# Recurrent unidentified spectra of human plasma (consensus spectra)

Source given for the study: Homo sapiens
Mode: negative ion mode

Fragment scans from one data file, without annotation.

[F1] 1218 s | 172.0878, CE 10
strong (>30%): 172.088
weak (<5%): 156.056

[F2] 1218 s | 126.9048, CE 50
strong (>30%): 126.905

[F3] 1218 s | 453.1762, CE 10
strong (>30%): 453.175
weak (<5%): 248.959 316.947

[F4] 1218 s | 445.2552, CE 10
strong (>30%): 445.254
medium (5-30%): 367.223 399.249
weak (<5%): 361.223 368.227 400.253

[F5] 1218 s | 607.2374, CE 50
strong (>30%): 75.010 113.025 341.161 405.153 457.184 531.221 539.250
medium (5-30%): 85.030 114.950 154.997 197.007 230.960 385.187 501.209

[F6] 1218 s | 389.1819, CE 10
strong (>30%): 389.181
weak (<5%): 178.231

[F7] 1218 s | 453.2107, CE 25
strong (>30%): 223.059 385.223
medium (5-30%): 121.065 145.050 152.995 165.128 167.032 201.076 386.226 389.194 407.205 453.210
weak (<5%): 193.048 252.061

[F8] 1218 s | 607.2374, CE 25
strong (>30%): 531.221
medium (5-30%): 501.210 517.104 532.224 539.249
weak (<5%): 171.946 518.110 540.254 543.219 562.101

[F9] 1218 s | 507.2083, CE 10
strong (>30%): 507.208
weak (<5%): 351.056

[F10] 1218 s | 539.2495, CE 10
strong (>30%): 539.249

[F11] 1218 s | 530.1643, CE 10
strong (>30%): 462.176 530.163
medium (5-30%): 463.180

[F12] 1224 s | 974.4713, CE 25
strong (>30%): 124.041 128.036 131.047 141.068 185.058 211.073 228.100 229.048
medium (5-30%): 113.037 114.021 265.084 325.116 343.127 441.127

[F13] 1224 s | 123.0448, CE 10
strong (>30%): 123.045
medium (5-30%): 122.037
weak (<5%): 122.024 123.008 123.081

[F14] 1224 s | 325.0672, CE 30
strong (>30%): 231.100 257.079
medium (5-30%): 162.925 232.104 325.067
weak (<5%): 144.959 162.999 189.092 191.107 229.085 249.110 258.083 281.003 281.077

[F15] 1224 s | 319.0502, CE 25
strong (>30%): 174.992 293.070
medium (5-30%): 291.055 294.074 319.050
weak (<5%): 113.024 141.994 144.959 172.977 174.956 292.059

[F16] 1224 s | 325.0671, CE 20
strong (>30%): 257.079
medium (5-30%): 231.100 258.083 325.067
weak (<5%): 162.925 232.104 281.003 299.014

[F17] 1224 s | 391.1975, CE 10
strong (>30%): 391.197
weak (<5%): 113.023 175.024 322.886

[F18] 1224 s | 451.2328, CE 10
strong (>30%): 89.024 451.233
weak (<5%): 90.027 304.913

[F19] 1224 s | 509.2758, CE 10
strong (>30%): 509.275
medium (5-30%): 509.238
weak (<5%): 508.217

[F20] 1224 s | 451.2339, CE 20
strong (>30%): 89.025
weak (<5%): 90.028 174.956

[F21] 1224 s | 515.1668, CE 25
strong (>30%): 257.080
medium (5-30%): 231.100 258.083 515.166
weak (<5%): 113.025 323.102 380.020

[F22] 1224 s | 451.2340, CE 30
strong (>30%): 89.025
weak (<5%): 85.030 90.028 113.024 152.996 174.956 178.920

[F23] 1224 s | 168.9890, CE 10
strong (>30%): 168.989
weak (<5%): 125.097

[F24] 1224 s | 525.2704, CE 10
strong (>30%): 525.270

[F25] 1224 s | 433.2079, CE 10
strong (>30%): 433.207
weak (<5%): 174.955

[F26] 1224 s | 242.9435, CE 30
strong (>30%): 146.961
medium (5-30%): 118.966 174.956
weak (<5%): 59.013 120.961 147.964 148.956 163.076

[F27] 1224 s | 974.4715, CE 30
strong (>30%): 124.041 128.036 131.047 185.058 211.073
medium (5-30%): 113.037 113.073 114.021 141.068 167.083 228.100 229.047 265.084 325.116

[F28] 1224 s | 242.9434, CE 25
strong (>30%): 146.961 174.956
weak (<5%): 59.013 112.985 118.966 147.964 148.956 163.039 175.959 181.123 181.159 199.133 225.149

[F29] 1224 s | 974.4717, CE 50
strong (>30%): 113.037 113.074 128.037 131.048 141.068 185.058 222.126
medium (5-30%): 114.021 124.042 127.053 167.084 211.074 226.157 354.216

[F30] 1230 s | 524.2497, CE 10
strong (>30%): 524.249
weak (<5%): 523.231 523.254

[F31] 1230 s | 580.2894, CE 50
strong (>30%): 125.098 171.103
medium (5-30%): 78.960 97.067 168.044 172.107 201.114
weak (<5%): 122.986 123.082 126.101 127.114 152.996 187.098 224.070

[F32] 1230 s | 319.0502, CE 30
strong (>30%): 174.992 291.055 293.070
medium (5-30%): 141.994 172.977 289.039 294.074 319.050
weak (<5%): 113.024 118.966 144.959 146.961 175.996 292.058

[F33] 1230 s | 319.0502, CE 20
strong (>30%): 293.070 319.050
medium (5-30%): 113.024 174.992 291.055 294.074
weak (<5%): 85.029 133.014 141.994 143.107 144.959 174.956 188.949 283.027

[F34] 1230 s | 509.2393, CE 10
strong (>30%): 509.238
weak (<5%): 304.913

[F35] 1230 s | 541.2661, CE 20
strong (>30%): 541.262
weak (<5%): 113.024

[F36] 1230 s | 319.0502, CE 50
strong (>30%): 172.977
medium (5-30%): 118.966 144.982 146.961 174.992 289.039
weak (<5%): 71.014 84.961 141.994 144.959 146.997 173.980 275.024 291.055

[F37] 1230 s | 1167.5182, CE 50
strong (>30%): 227.120 239.120 241.135 253.135 285.125
medium (5-30%): 59.015 122.062 211.088 213.104 223.088 225.104 228.123 240.126 255.151

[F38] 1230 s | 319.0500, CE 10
strong (>30%): 319.049
weak (<5%): 113.024 174.955 175.024 274.917 293.070

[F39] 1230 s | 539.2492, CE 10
strong (>30%): 74.992 198.845 244.961 250.066 273.997 282.090 287.139 313.869 337.827 356.153 475.760 523.989 526.141 527.064

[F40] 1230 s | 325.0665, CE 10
strong (>30%): 257.079 325.066
medium (5-30%): 258.082
weak (<5%): 188.948 299.087

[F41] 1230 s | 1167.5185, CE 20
strong (>30%): 583.255
medium (5-30%): 299.139 538.254 539.262 584.258
weak (<5%): 239.118 254.141 255.145 283.108 285.124 300.142 537.249 565.244 585.261

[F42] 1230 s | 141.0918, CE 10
strong (>30%): 141.092
weak (<5%): 113.097

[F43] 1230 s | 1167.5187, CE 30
strong (>30%): 239.118 285.124 299.139
medium (5-30%): 227.118 241.134 253.134 254.142 255.150 283.108 300.143 321.184 511.234 539.265 583.255

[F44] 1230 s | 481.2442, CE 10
strong (>30%): 481.243
weak (<5%): 480.231 481.209

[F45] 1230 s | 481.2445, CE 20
strong (>30%): 481.244
weak (<5%): 113.024 152.995 257.176 305.176

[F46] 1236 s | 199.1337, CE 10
strong (>30%): 199.133
weak (<5%): 155.107

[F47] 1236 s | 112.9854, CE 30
strong (>30%): 68.996

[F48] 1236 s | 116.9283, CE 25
strong (>30%): 99.925 116.928
weak (<5%): 71.050 73.029 74.024 100.925

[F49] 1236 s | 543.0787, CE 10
strong (>30%): 440.051
medium (5-30%): 441.054 475.090 543.078
weak (<5%): 418.069 476.094

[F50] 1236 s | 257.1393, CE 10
strong (>30%): 257.139
weak (<5%): 224.062 239.903

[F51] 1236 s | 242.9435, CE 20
strong (>30%): 146.961 174.956
weak (<5%): 148.956 175.959

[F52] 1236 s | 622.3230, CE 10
strong (>30%): 622.322

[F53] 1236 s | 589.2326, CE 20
strong (>30%): 589.232

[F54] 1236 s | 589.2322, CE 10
strong (>30%): 589.231

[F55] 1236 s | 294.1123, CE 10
strong (>30%): 294.112
weak (<5%): 285.107

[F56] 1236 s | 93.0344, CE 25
strong (>30%): 93.034
weak (<5%): 65.039

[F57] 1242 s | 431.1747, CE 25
strong (>30%): 96.960 431.174
weak (<5%): 85.029 113.024

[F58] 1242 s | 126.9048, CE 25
strong (>30%): 126.905
weak (<5%): 71.050 125.097

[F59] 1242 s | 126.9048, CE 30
strong (>30%): 126.905
weak (<5%): 69.034 125.097

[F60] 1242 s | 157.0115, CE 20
strong (>30%): 89.024

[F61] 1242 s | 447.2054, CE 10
strong (>30%): 447.204
weak (<5%): 242.943 310.930 378.917

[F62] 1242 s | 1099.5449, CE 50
strong (>30%): 127.053 128.038 227.117
medium (5-30%): 96.011 145.064 184.075 222.127 223.111 229.133 240.137 255.148 321.195 326.185 339.206

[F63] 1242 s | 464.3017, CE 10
strong (>30%): 464.301
weak (<5%): 148.382 148.401 148.412

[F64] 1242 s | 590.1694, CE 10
strong (>30%): 590.169
weak (<5%): 589.231

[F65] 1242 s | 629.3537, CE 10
strong (>30%): 629.352
weak (<5%): 628.373 629.226

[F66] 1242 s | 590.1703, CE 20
strong (>30%): 516.133 590.170
medium (5-30%): 517.136
weak (<5%): 113.025 175.025 193.036 340.101 414.121

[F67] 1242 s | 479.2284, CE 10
strong (>30%): 479.228
weak (<5%): 478.207 479.195

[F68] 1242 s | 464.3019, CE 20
strong (>30%): 464.301

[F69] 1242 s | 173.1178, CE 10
strong (>30%): 173.118
weak (<5%): 127.112

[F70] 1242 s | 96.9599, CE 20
strong (>30%): 96.960
weak (<5%): 78.959 79.957

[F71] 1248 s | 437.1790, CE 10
strong (>30%): 437.178
weak (<5%): 437.008 437.214 437.254

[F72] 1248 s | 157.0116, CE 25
strong (>30%): 89.024
weak (<5%): 57.975

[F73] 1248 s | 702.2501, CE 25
strong (>30%): 78.959 284.054 405.063 427.086 702.249
medium (5-30%): 122.001 140.011 365.079 396.058 418.080 640.745
weak (<5%): 356.074 507.120 671.724

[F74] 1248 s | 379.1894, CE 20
strong (>30%): 174.955 343.212
medium (5-30%): 242.943 344.216 379.193
weak (<5%): 206.996

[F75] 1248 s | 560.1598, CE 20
strong (>30%): 486.123 560.159
medium (5-30%): 193.036 487.126
weak (<5%): 113.025 175.025

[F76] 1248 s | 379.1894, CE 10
strong (>30%): 343.212 379.189
medium (5-30%): 174.955 242.943 310.931 344.215
weak (<5%): 310.858

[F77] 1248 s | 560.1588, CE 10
strong (>30%): 560.158
weak (<5%): 486.122

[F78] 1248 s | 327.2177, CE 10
strong (>30%): 327.217
weak (<5%): 190.928

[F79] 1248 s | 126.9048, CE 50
strong (>30%): 126.905
weak (<5%): 98.984

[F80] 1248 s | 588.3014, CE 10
strong (>30%): 588.300
weak (<5%): 528.308

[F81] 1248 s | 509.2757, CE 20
strong (>30%): 509.275
weak (<5%): 113.024 175.025

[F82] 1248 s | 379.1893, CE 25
strong (>30%): 174.955 343.212
medium (5-30%): 201.113 242.943 255.160 344.215 379.194
weak (<5%): 175.958 325.201

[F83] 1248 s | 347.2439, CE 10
strong (>30%): 347.243
weak (<5%): 346.232

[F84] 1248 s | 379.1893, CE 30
strong (>30%): 174.955 343.212
medium (5-30%): 146.960 201.113 255.160 325.201 344.216 379.193
weak (<5%): 96.959 148.956 175.958 206.996 256.163

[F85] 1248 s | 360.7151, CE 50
strong (>30%): 126.905
medium (5-30%): 89.024 360.714
weak (<5%): 59.013 78.958 79.957 146.960

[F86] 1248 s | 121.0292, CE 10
strong (>30%): 121.029
weak (<5%): 120.045 120.055 121.065

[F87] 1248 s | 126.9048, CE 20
strong (>30%): 126.905
weak (<5%): 127.015 127.040 127.112

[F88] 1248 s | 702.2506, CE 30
strong (>30%): 78.960 140.012 405.064 427.086
medium (5-30%): 122.002 284.054 356.075 365.080 396.058 418.081 702.249
weak (<5%): 227.202 559.719 640.746

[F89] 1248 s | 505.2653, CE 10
strong (>30%): 505.264
weak (<5%): 437.179

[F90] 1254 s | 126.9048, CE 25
strong (>30%): 126.905
weak (<5%): 127.039 127.112

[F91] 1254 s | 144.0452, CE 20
strong (>30%): 144.045
weak (<5%): 93.034 100.933
